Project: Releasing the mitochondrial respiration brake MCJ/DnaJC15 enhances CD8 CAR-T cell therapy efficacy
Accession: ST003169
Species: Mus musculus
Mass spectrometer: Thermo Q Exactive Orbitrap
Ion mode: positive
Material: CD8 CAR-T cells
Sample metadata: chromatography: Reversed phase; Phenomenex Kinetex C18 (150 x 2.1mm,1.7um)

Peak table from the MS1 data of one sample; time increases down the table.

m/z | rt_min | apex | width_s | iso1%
501.383 | 2.24 | 5.4e4 | 2 | -
486.346 | 2.24 | 4.9e4 | 2 | -
280.248 | 2.25 | 1.3e5 | 2 | -
674.505 | 2.25 | 1.0e5 | 3 | 38
227.201 | 2.25 | 6.7e4 | 4 | -
281.175 | 2.25 | 5.3e4 | 2 | -
129.128 | 2.25 | 5.2e4 | 2 | -
170.096 | 2.25 | 2.8e5 | 7 | -
299.258 | 2.25 | 2.6e5 | 2 | 21
281.248 | 2.25 | 1.7e5 | 3 | 27
263.222 | 2.25 | 1.6e5 | 2 | -
376.306 | 2.25 | 1.4e5 | 3 | 22
464.332 | 2.25 | 8.8e4 | 2 | 43
99.014 | 2.25 | 6.9e4 | 1 | -
444.755 | 2.25 | 6.6e4 | 8 | -
424.743 | 2.25 | 6.2e4 | 13 | -
615.957 | 2.25 | 6.1e4 | 7 | -
285.203 | 2.25 | 5.6e4 | 2 | -
325.278 | 2.25 | 5.3e4 | 2 | -
352.306 | 2.25 | 5.1e4 | 3 | -
442.319 | 2.25 | 1.4e5 | 3 | 32
288.196 | 2.25 | 1.3e5 | 2 | -
392.254 | 2.25 | 1.0e5 | 2 | -
400.342 | 2.25 | 9.4e4 | 5 | -
246.149 | 2.25 | 8.3e4 | 2 | -
171.138 | 2.25 | 5.6e4 | 2 | -
149.060 | 2.25 | 5.2e4 | 3 | -
637.970 | 2.25 | 5.1e4 | 6 | -
420.332 | 2.25 | 5.1e4 | 3 | -
167.070 | 2.26 | 3.6e5 | 3 | 13
186.185 | 2.26 | 6.7e4 | 5 | -
209.154 | 2.26 | 1.7e5 | 3 | -
420.306 | 2.26 | 1.2e5 | 3 | 41
244.227 | 2.27 | 1.6e5 | 2 | -
322.259 | 2.27 | 1.2e5 | 4 | -
199.169 | 2.27 | 8.6e4 | 4 | -
182.009 | 2.27 | 7.7e4 | 3 | -
193.122 | 2.27 | 7.6e4 | 3 | -
327.214 | 2.27 | 7.3e4 | 4 | -
734.528 | 2.27 | 8.9e4 | 2 | 57
615.455 | 2.27 | 8.9e4 | 8 | -
205.159 | 2.27 | 5.1e4 | 2 | -
430.748 | 2.28 | 2.6e5 | 12 | -
294.243 | 2.28 | 1.1e5 | 4 | -
647.445 | 2.28 | 9.1e4 | 2 | -
409.281 | 2.28 | 6.1e4 | 2 | -
343.332 | 2.28 | 5.6e4 | 5 | -
669.458 | 2.28 | 5.1e4 | 2 | 115
422.743 | 2.28 | 5.1e4 | 7 | -
115.075 | 2.28 | 3.9e5 | 1 | 10
690.500 | 2.28 | 1.6e5 | 2 | 29
389.727 | 2.28 | 8.4e4 | 8 | -
100.510 | 2.28 | 5.3e4 | 6 | -
646.474 | 2.29 | 2.3e5 | 3 | 30
111.522 | 2.29 | 1.3e5 | 9 | -
68.993 | 2.29 | 1.2e5 | 8 | -
402.735 | 2.29 | 1.1e5 | 8 | -
180.990 | 2.29 | 1.1e5 | 13 | -
155.994 | 2.29 | 6.0e4 | 7 | -
413.230 | 2.29 | 1.1e6 | 2 | 20
435.212 | 2.29 | 6.4e5 | 2 | 17
109.023 | 2.29 | 5.6e5 | 15 | -
458.288 | 2.29 | 5.1e5 | 2 | 24
423.740 | 2.29 | 3.8e5 | 11 | 50
110.521 | 2.29 | 2.3e5 | 11 | -
299.162 | 2.29 | 1.8e5 | 2 | -
163.991 | 2.29 | 1.7e5 | 13 | -
603.419 | 2.29 | 1.7e5 | 2 | 58
431.250 | 2.29 | 1.6e5 | 11 | -
625.432 | 2.29 | 1.1e5 | 2 | 69
99.014 | 2.29 | 1.0e5 | 2 | -
482.369 | 2.29 | 7.4e4 | 2 | -
647.947 | 2.29 | 5.5e4 | 2 | -
110.522 | 2.29 | 8.5e5 | 15 | -
130.533 | 2.29 | 4.4e5 | 14 | -
602.448 | 2.29 | 3.8e5 | 2 | 30
581.406 | 2.29 | 2.4e5 | 2 | 72
424.342 | 2.29 | 8.4e4 | 4 | -
242.284 | 2.29 | 8.4e4 | 6 | -
139.963 | 2.29 | 5.0e4 | 6 | -
558.421 | 2.30 | 5.0e5 | 3 | 28
559.393 | 2.30 | 3.8e5 | 2 | 55
159.969 | 2.30 | 9.4e4 | 13 | -
354.285 | 2.30 | 8.2e4 | 2 | -
561.870 | 2.30 | 6.8e4 | 2 | -
299.269 | 2.30 | 6.0e4 | 4 | -
131.974 | 2.30 | 5.5e4 | 14 | -
131.035 | 2.30 | 5.2e4 | 6 | -
83.061 | 2.30 | 8.9e5 | 1 | -
113.071 | 2.30 | 7.9e5 | 1 | -
141.959 | 2.30 | 5.6e5 | 15 | -
444.253 | 2.30 | 8.8e4 | 11 | -
593.442 | 2.30 | 8.4e4 | 8 | 72
152.995 | 2.30 | 6.9e4 | 11 | -
91.505 | 2.30 | 5.6e4 | 12 | -
514.395 | 2.31 | 6.0e5 | 2 | 30
537.380 | 2.31 | 4.8e5 | 3 | 53
205.017 | 2.31 | 2.4e5 | 11 | -
539.857 | 2.31 | 1.0e5 | 2 | 37
519.351 | 2.31 | 6.2e4 | 2 | -
112.520 | 2.31 | 5.8e4 | 2 | -
111.969 | 2.31 | 5.1e4 | 6 | -
181.988 | 2.31 | 4.9e4 | 11 | -
280.264 | 2.31 | 3.4e5 | 4 | 21
470.369 | 2.32 | 7.1e5 | 3 | 27
515.367 | 2.32 | 6.4e5 | 2 | 53
517.844 | 2.32 | 1.2e5 | 2 | 57
99.014 | 2.32 | 9.6e4 | 2 | -
272.222 | 2.32 | 7.5e4 | 3 | -
475.324 | 2.32 | 7.3e4 | 2 | -
549.918 | 2.32 | 5.8e4 | 8 | -
571.931 | 2.32 | 5.6e4 | 8 | -
197.154 | 2.32 | 5.5e4 | 6 | -
475.411 | 2.32 | 5.0e4 | 6 | -
493.353 | 2.32 | 8.5e5 | 3 | 54
426.343 | 2.32 | 7.4e5 | 2 | 25
90.009 | 2.32 | 1.8e5 | 8 | -
431.298 | 2.32 | 1.4e5 | 2 | -
297.242 | 2.32 | 1.2e5 | 2 | -
365.290 | 2.32 | 8.0e4 | 2 | -
561.041 | 2.32 | 6.7e4 | 2 | 85
77.999 | 2.32 | 5.8e4 | 11 | -
382.316 | 2.33 | 6.8e5 | 2 | 19
83.060 | 2.33 | 2.3e5 | 1 | -
387.272 | 2.33 | 2.1e5 | 2 | -
495.831 | 2.33 | 1.5e5 | 2 | 55
462.827 | 2.33 | 5.8e4 | 2 | -
109.524 | 2.33 | 5.5e4 | 8 | -
472.845 | 2.33 | 5.4e4 | 1 | -
484.840 | 2.33 | 4.9e4 | 2 | -
410.348 | 2.33 | 4.9e4 | 2 | -
471.340 | 2.33 | 1.1e6 | 2 | 48
209.154 | 2.33 | 2.3e5 | 2 | 13
473.818 | 2.33 | 2.0e5 | 3 | 39
343.245 | 2.33 | 8.5e4 | 2 | -
546.366 | 2.33 | 7.7e4 | 2 | 85
449.327 | 2.34 | 1.2e6 | 2 | 46
338.290 | 2.34 | 2.7e5 | 3 | 19
277.237 | 2.34 | 2.3e5 | 3 | 16
294.264 | 2.34 | 2.3e5 | 3 | 15
494.357 | 2.34 | 1.6e5 | 2 | -
321.264 | 2.34 | 1.3e5 | 2 | -
440.814 | 2.34 | 7.7e4 | 2 | 43
531.690 | 2.34 | 6.9e4 | 2 | 79
575.717 | 2.34 | 6.7e4 | 2 | 75
322.295 | 2.34 | 5.9e4 | 2 | -
880.621 | 2.34 | 5.9e4 | 2 | -
284.222 | 2.34 | 3.0e5 | 2 | 18
451.805 | 2.34 | 2.4e5 | 2 | 55
299.219 | 2.34 | 1.1e5 | 3 | -
413.230 | 2.34 | 4.9e5 | 2 | -
312.230 | 2.34 | 2.4e5 | 2 | -
429.792 | 2.34 | 2.3e5 | 3 | 43
289.154 | 2.34 | 1.8e5 | 3 | -
211.109 | 2.34 | 1.7e5 | 2 | -
219.195 | 2.34 | 7.5e4 | 2 | -
243.136 | 2.34 | 4.9e4 | 2 | -
427.314 | 2.35 | 7.7e5 | 3 | 54
836.595 | 2.35 | 1.6e5 | 3 | 37
418.801 | 2.35 | 7.3e4 | 2 | -
540.411 | 2.35 | 5.4e4 | 2 | -
200.201 | 2.35 | 1.0e6 | 2 | 15
407.778 | 2.35 | 1.4e5 | 3 | 42
110.519 | 2.35 | 1.1e5 | 11 | -
99.014 | 2.35 | 6.9e4 | 2 | -
702.214 | 2.36 | 9.8e5 | 7 | 55
296.258 | 2.36 | 3.1e5 | 3 | 19
235.169 | 2.36 | 1.5e5 | 2 | -
395.363 | 2.36 | 1.2e5 | 3 | 34
318.240 | 2.36 | 8.9e4 | 3 | -
437.374 | 2.36 | 8.8e4 | 3 | -
722.479 | 2.36 | 8.5e4 | 3 | 71
700.467 | 2.36 | 8.3e4 | 3 | -
731.246 | 2.36 | 6.5e4 | 3 | 57
744.493 | 2.36 | 6.4e4 | 2 | 84
708.490 | 2.36 | 6.2e4 | 2 | -
204.138 | 2.36 | 5.5e4 | 2 | -
498.364 | 2.36 | 4.9e4 | 2 | -
113.071 | 2.36 | 7.2e5 | 1 | -
748.544 | 2.36 | 4.5e5 | 2 | 34
571.429 | 2.36 | 8.7e4 | 8 | -
753.498 | 2.36 | 7.1e4 | 2 | 35
355.224 | 2.37 | 1.2e6 | 2 | 16
365.136 | 2.37 | 4.8e5 | 2 | 21
377.206 | 2.37 | 1.8e5 | 2 | -
388.212 | 2.37 | 1.1e5 | 2 | -
620.437 | 2.37 | 1.1e5 | 2 | 37
678.453 | 2.37 | 8.6e4 | 3 | 114
110.023 | 2.37 | 6.4e4 | 2 | -
420.764 | 2.37 | 5.0e4 | 12 | -
704.516 | 2.37 | 6.8e5 | 3 | 39
163.075 | 2.37 | 3.2e5 | 2 | -
343.154 | 2.37 | 2.1e5 | 2 | 30
330.337 | 2.37 | 2.1e5 | 6 | 24
400.282 | 2.37 | 1.1e5 | 2 | -
707.169 | 2.37 | 1.0e5 | 4 | -
325.321 | 2.37 | 8.8e4 | 7 | -
730.246 | 2.37 | 8.3e4 | 4 | -
360.181 | 2.37 | 8.1e4 | 2 | -
700.968 | 2.37 | 7.2e4 | 3 | -
664.464 | 2.37 | 6.3e4 | 2 | -
654.453 | 2.37 | 5.9e4 | 2 | -
459.356 | 2.37 | 5.8e4 | 2 | -
576.411 | 2.38 | 1.4e5 | 2 | -
656.441 | 2.38 | 1.2e5 | 2 | 32
660.490 | 2.38 | 1.0e6 | 3 | 37
113.071 | 2.38 | 7.1e5 | 1 | -
83.060 | 2.38 | 6.5e5 | 1 | -
465.259 | 2.38 | 3.5e5 | 2 | -
488.335 | 2.38 | 2.2e5 | 2 | -
549.416 | 2.38 | 1.2e5 | 6 | -
457.304 | 2.38 | 9.3e4 | 2 | -
99.014 | 2.38 | 7.2e4 | 3 | -
108.068 | 2.38 | 6.8e4 | 5 | -
138.995 | 2.38 | 5.9e4 | 15 | -
763.380 | 2.38 | 5.4e4 | 1 | -
410.311 | 2.38 | 4.9e4 | 2 | -
532.385 | 2.38 | 2.0e5 | 3 | 40
394.108 | 2.38 | 1.9e5 | 2 | -
632.440 | 2.38 | 1.5e5 | 2 | 60
489.362 | 2.38 | 1.2e5 | 2 | -
634.427 | 2.38 | 1.2e5 | 3 | 86
637.765 | 2.38 | 1.2e5 | 2 | 114
665.445 | 2.38 | 1.1e5 | 3 | -
493.314 | 2.38 | 1.0e5 | 2 | -
709.472 | 2.38 | 9.4e4 | 2 | -
652.442 | 2.38 | 9.2e4 | 3 | -
706.522 | 2.38 | 7.3e4 | 2 | -
499.176 | 2.39 | 1.1e5 | 2 | -
79.029 | 2.39 | 1.1e5 | 11 | -
383.204 | 2.39 | 9.2e4 | 2 | -
467.288 | 2.39 | 7.9e4 | 2 | -
577.415 | 2.39 | 5.3e4 | 2 | -
299.162 | 2.39 | 8.0e5 | 2 | 19
437.207 | 2.39 | 6.7e5 | 3 | 24
90.503 | 2.39 | 1.4e5 | 2 | -
512.310 | 2.39 | 9.6e4 | 3 | -
100.064 | 2.39 | 9.0e4 | 2 | -
466.263 | 2.39 | 8.2e4 | 2 | -
656.942 | 2.39 | 7.6e4 | 3 | -
101.095 | 2.39 | 7.5e4 | 2 | -
268.115 | 2.39 | 5.4e4 | 2 | -
625.077 | 2.39 | 5.0e4 | 2 | -
400.305 | 2.40 | 1.2e6 | 2 | 23
488.358 | 2.40 | 4.5e5 | 2 | -
797.495 | 2.40 | 2.5e5 | 2 | 46
91.053 | 2.40 | 1.9e5 | 2 | -
621.419 | 2.40 | 1.9e5 | 2 | -
428.338 | 2.40 | 1.6e5 | 2 | 42
383.279 | 2.40 | 1.5e5 | 2 | -
618.470 | 2.40 | 1.1e5 | 2 | -
90.008 | 2.40 | 1.1e5 | 1 | -
568.877 | 2.40 | 9.6e4 | 1 | 78
835.450 | 2.40 | 9.2e4 | 2 | -
306.264 | 2.40 | 8.4e4 | 3 | -
105.309 | 2.40 | 7.9e4 | 2 | -
91.165 | 2.40 | 6.3e4 | 1 | -
68.496 | 2.40 | 6.0e4 | 2 | -
527.905 | 2.40 | 5.8e4 | 7 | -
401.341 | 2.40 | 5.6e4 | 6 | -
746.511 | 2.40 | 5.2e4 | 7 | -
472.340 | 2.40 | 8.6e5 | 2 | 29
566.401 | 2.40 | 5.2e5 | 2 | 59
405.261 | 2.40 | 4.9e5 | 2 | 25
99.813 | 2.40 | 3.9e5 | 2 | -
588.414 | 2.40 | 3.6e5 | 2 | 48
449.287 | 2.40 | 3.0e5 | 2 | 28
593.739 | 2.40 | 2.5e5 | 2 | 127
577.392 | 2.40 | 2.4e5 | 2 | -
533.366 | 2.40 | 2.4e5 | 2 | 36
610.427 | 2.40 | 2.0e5 | 2 | 51
416.277 | 2.40 | 1.7e5 | 2 | -
612.414 | 2.40 | 1.5e5 | 3 | 63
247.602 | 2.40 | 1.4e5 | 2 | -
590.401 | 2.40 | 1.4e5 | 3 | 81
546.374 | 2.40 | 1.4e5 | 2 | -
158.096 | 2.40 | 1.1e5 | 92 | -
489.221 | 2.40 | 1.0e5 | 2 | -
505.390 | 2.40 | 8.8e4 | 2 | -
99.812 | 2.40 | 8.3e4 | 3 | -
759.479 | 2.40 | 7.9e4 | 1 | -
361.222 | 2.40 | 7.3e4 | 3 | -
486.319 | 2.40 | 6.6e4 | 2 | -
111.078 | 2.40 | 5.1e4 | 2 | -
556.443 | 2.40 | 4.9e4 | 1 | -
182.985 | 2.41 | 1.3e6 | 16 | 7
202.078 | 2.41 | 1.2e6 | 79 | -
544.388 | 2.41 | 6.6e5 | 2 | 52
489.340 | 2.41 | 3.3e5 | 2 | -
579.733 | 2.41 | 2.0e5 | 3 | -
623.090 | 2.41 | 1.7e5 | 2 | 91
568.387 | 2.41 | 1.7e5 | 2 | 38
547.367 | 2.41 | 1.4e5 | 1 | -
580.715 | 2.41 | 1.0e5 | 2 | -
111.522 | 2.41 | 8.6e4 | 4 | -
512.416 | 2.41 | 7.6e4 | 2 | -
546.865 | 2.41 | 7.5e4 | 2 | -
611.375 | 2.41 | 7.0e4 | 2 | -
75.100 | 2.41 | 6.4e4 | 5 | -
676.455 | 2.41 | 5.8e4 | 24 | -
608.415 | 2.41 | 1.8e5 | 3 | 107
361.235 | 2.42 | 2.7e5 | 2 | -
282.279 | 2.42 | 2.0e5 | 5 | 17
524.852 | 2.42 | 1.4e5 | 3 | 46
595.726 | 2.42 | 1.1e5 | 2 | -
546.877 | 2.42 | 1.1e5 | 2 | -
748.528 | 2.42 | 9.8e4 | 11 | 60
580.067 | 2.42 | 6.5e4 | 2 | -
286.310 | 2.42 | 5.6e4 | 6 | -
666.398 | 2.42 | 5.4e4 | 8 | -
91.505 | 2.42 | 5.3e4 | 2 | -
838.067 | 2.42 | 5.0e4 | 2 | -
522.374 | 2.42 | 8.2e5 | 2 | 60
356.280 | 2.42 | 6.1e5 | 3 | 22
579.064 | 2.42 | 4.0e5 | 2 | 86
566.040 | 2.42 | 1.5e5 | 2 | 94
468.389 | 2.42 | 1.4e5 | 3 | 22
545.391 | 2.42 | 1.2e5 | 2 | -
384.311 | 2.42 | 9.7e4 | 2 | -
708.170 | 2.42 | 6.5e4 | 6 | -
300.290 | 2.42 | 5.7e4 | 5 | -
352.306 | 2.43 | 9.4e5 | 2 | 16
149.023 | 2.43 | 8.2e5 | 2 | 7
401.287 | 2.43 | 6.1e5 | 3 | 17
83.060 | 2.43 | 6.0e5 | 1 | -
549.713 | 2.43 | 5.8e5 | 2 | 107
564.388 | 2.43 | 5.5e5 | 2 | 80
480.335 | 2.43 | 2.6e5 | 3 | 53
502.348 | 2.43 | 2.5e5 | 3 | 54
205.086 | 2.43 | 2.3e5 | 2 | -
524.361 | 2.43 | 2.2e5 | 2 | 53
551.365 | 2.43 | 2.0e5 | 2 | 80
502.839 | 2.43 | 1.9e5 | 2 | 61
379.306 | 2.43 | 1.5e5 | 2 | -
424.364 | 2.43 | 1.3e5 | 3 | -
380.337 | 2.43 | 1.2e5 | 2 | -
581.050 | 2.43 | 1.1e5 | 3 | -
298.238 | 2.43 | 1.0e5 | 2 | -
504.826 | 2.43 | 7.5e4 | 2 | -
125.071 | 2.43 | 7.1e4 | 3 | -
491.356 | 2.43 | 6.4e4 | 2 | 67
514.377 | 2.43 | 4.9e4 | 1 | -
335.279 | 2.43 | 3.5e5 | 2 | 15
357.261 | 2.43 | 3.0e5 | 2 | 23
537.024 | 2.43 | 1.4e5 | 3 | -
640.359 | 2.43 | 6.2e4 | 2 | -
478.348 | 2.43 | 1.2e6 | 2 | 51
535.038 | 2.43 | 5.8e5 | 2 | 79
313.235 | 2.43 | 2.7e5 | 3 | 20
794.041 | 2.43 | 1.3e5 | 2 | -
746.528 | 2.43 | 9.1e4 | 2 | -
458.823 | 2.43 | 7.0e4 | 2 | -
482.813 | 2.43 | 6.0e4 | 3 | -
308.280 | 2.44 | 5.1e5 | 3 | 20
291.253 | 2.44 | 3.6e5 | 2 | 17
480.826 | 2.44 | 2.3e5 | 2 | 53
336.311 | 2.44 | 1.5e5 | 2 | 22
113.071 | 2.44 | 5.9e5 | 1 | -
83.061 | 2.44 | 5.6e5 | 1 | -
458.813 | 2.44 | 3.1e5 | 2 | 43
522.014 | 2.44 | 2.0e5 | 2 | 85
536.689 | 2.44 | 2.0e5 | 2 | 17
702.500 | 2.44 | 1.7e5 | 2 | 43
460.799 | 2.44 | 6.5e4 | 2 | 51
583.736 | 2.44 | 5.8e4 | 5 | -
623.332 | 2.44 | 4.9e4 | 2 | -
520.362 | 2.45 | 6.5e5 | 2 | 88
658.474 | 2.45 | 3.0e5 | 2 | 33
390.239 | 2.45 | 1.1e5 | 2 | -
269.208 | 2.45 | 7.1e4 | 2 | -
854.586 | 2.45 | 6.4e4 | 2 | 54
619.403 | 2.45 | 5.6e4 | 2 | -
434.322 | 2.45 | 1.1e6 | 2 | 44
505.687 | 2.45 | 5.7e5 | 2 | 74
614.448 | 2.45 | 4.1e5 | 2 | 33
436.799 | 2.45 | 4.1e5 | 2 | 37
749.513 | 2.45 | 3.9e5 | 2 | 78
507.339 | 2.45 | 2.1e5 | 3 | 90
771.527 | 2.45 | 1.9e5 | 2 | 90
458.322 | 2.45 | 1.6e5 | 3 | -
850.612 | 2.45 | 1.5e5 | 2 | 49
810.558 | 2.45 | 1.1e5 | 2 | 44
537.358 | 2.45 | 7.6e4 | 2 | -
425.808 | 2.45 | 7.5e4 | 3 | -
727.501 | 2.46 | 6.1e5 | 2 | 79
492.663 | 2.46 | 2.2e5 | 2 | 62
90.008 | 2.46 | 8.5e4 | 4 | -
730.481 | 2.46 | 7.3e4 | 2 | -
751.991 | 2.46 | 6.8e4 | 2 | 73
570.422 | 2.46 | 4.5e5 | 2 | 27
414.786 | 2.46 | 2.0e5 | 2 | 45
569.060 | 2.46 | 8.0e4 | 5 | -
584.070 | 2.46 | 5.4e4 | 5 | -
508.990 | 2.46 | 4.9e4 | 2 | -
491.011 | 2.47 | 2.7e5 | 2 | 70
281.295 | 2.47 | 1.6e5 | 7 | -
83.060 | 2.47 | 4.7e5 | 1 | -
762.559 | 2.47 | 4.7e5 | 2 | 40
766.532 | 2.47 | 1.8e5 | 3 | 42
729.978 | 2.47 | 1.0e5 | 2 | -
